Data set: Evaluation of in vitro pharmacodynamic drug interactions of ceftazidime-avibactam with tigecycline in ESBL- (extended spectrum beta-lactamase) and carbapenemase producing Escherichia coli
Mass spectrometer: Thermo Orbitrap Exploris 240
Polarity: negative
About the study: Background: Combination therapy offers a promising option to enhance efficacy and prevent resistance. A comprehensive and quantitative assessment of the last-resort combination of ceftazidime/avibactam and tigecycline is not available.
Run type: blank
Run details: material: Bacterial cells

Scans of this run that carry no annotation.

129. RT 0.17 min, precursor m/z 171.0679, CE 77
171.068 (100), 122.954 (76)

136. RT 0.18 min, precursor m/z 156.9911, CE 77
130.041 (34), 65.015 (66), 59.014 (100), 49.008 (24)

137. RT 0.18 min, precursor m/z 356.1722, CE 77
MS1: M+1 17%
121.235 (100), 79.854 (88)

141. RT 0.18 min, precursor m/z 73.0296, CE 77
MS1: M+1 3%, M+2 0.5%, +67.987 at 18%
73.030 (100)

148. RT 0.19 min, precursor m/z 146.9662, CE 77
116.102 (4), 91.018 (3), 61.988 (100), 50.015 (3), 45.994 (5)

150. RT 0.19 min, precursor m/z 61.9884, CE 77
61.988 (100), 45.994 (7)

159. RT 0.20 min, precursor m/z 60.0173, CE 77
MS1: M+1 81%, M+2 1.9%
60.017 (100), 59.985 (1), 59.014 (1)

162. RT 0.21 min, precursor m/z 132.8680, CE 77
132.868 (100), 81.402 (6), 70.015 (5), 60.736 (5), 54.558 (5), 41.224 (6)

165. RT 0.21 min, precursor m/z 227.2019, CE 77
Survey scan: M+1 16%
227.201 (100), 52.265 (14)

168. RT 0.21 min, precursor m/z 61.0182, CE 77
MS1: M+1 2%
61.018 (100), 60.993 (1)

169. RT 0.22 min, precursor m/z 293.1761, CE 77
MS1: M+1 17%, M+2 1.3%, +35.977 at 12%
293.178 (4), 274.882 (5), 236.106 (54), 236.075 (1), 221.155 (100), 220.147 (56), 218.094 (3), 193.161 (3), 192.116 (8), 149.061 (2), 136.090 (2), 118.036 (1), 96.961 (4), 71.014 (6)

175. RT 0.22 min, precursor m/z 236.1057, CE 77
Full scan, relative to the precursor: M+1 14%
236.105 (81), 192.116 (100), 177.092 (72), 153.098 (29), 140.982 (31), 111.111 (28)

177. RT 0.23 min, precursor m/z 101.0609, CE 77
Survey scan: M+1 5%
101.061 (100), 78.414 (2)

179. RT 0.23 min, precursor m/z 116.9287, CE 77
116.929 (100), 99.926 (39), 98.546 (2), 68.845 (3), 59.411 (2), 49.386 (2)

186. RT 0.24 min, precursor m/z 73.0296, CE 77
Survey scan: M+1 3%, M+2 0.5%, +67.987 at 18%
73.030 (100)

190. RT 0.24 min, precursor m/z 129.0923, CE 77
129.093 (100), 92.223 (13)

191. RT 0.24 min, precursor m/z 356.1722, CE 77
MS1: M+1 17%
218.609 (100), 145.160 (93), 69.485 (91)

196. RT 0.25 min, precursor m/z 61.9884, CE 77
61.988 (100), 45.994 (7)

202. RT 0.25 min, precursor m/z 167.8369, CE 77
167.838 (10), 142.077 (8), 132.868 (100), 73.891 (7)

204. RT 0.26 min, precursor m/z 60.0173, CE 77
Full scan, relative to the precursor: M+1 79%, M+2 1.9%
60.017 (100), 59.985 (1)

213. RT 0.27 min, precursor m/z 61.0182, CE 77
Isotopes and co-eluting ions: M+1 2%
61.018 (100), 60.993 (1)

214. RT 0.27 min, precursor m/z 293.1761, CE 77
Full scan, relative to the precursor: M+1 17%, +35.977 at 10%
293.180 (5), 274.881 (4), 236.106 (58), 236.083 (1), 236.076 (2), 221.155 (100), 220.147 (52), 218.095 (2), 193.162 (4), 192.116 (5), 124.077 (2), 101.137 (2), 96.961 (5), 71.014 (5)

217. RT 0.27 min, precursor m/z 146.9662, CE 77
95.167 (4), 80.022 (4), 62.643 (3), 61.988 (100), 47.971 (3)

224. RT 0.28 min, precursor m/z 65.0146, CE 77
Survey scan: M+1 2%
65.015 (100), 64.007 (2)

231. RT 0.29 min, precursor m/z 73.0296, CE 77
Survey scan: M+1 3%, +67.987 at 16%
73.030 (100)

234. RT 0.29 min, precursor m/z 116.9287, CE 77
116.929 (100), 99.926 (47), 90.010 (4), 73.029 (2)

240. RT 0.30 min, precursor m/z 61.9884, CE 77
61.988 (100), 45.994 (6)

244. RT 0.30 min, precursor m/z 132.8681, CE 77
132.868 (100), 106.042 (10), 92.026 (7), 73.085 (5), 65.015 (21)

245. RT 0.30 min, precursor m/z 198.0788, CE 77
198.080 (80), 179.986 (90), 171.069 (100), 152.684 (67), 124.268 (64), 47.784 (72)

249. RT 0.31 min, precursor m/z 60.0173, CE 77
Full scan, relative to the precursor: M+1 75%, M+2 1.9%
60.017 (100), 59.986 (1), 59.014 (1)
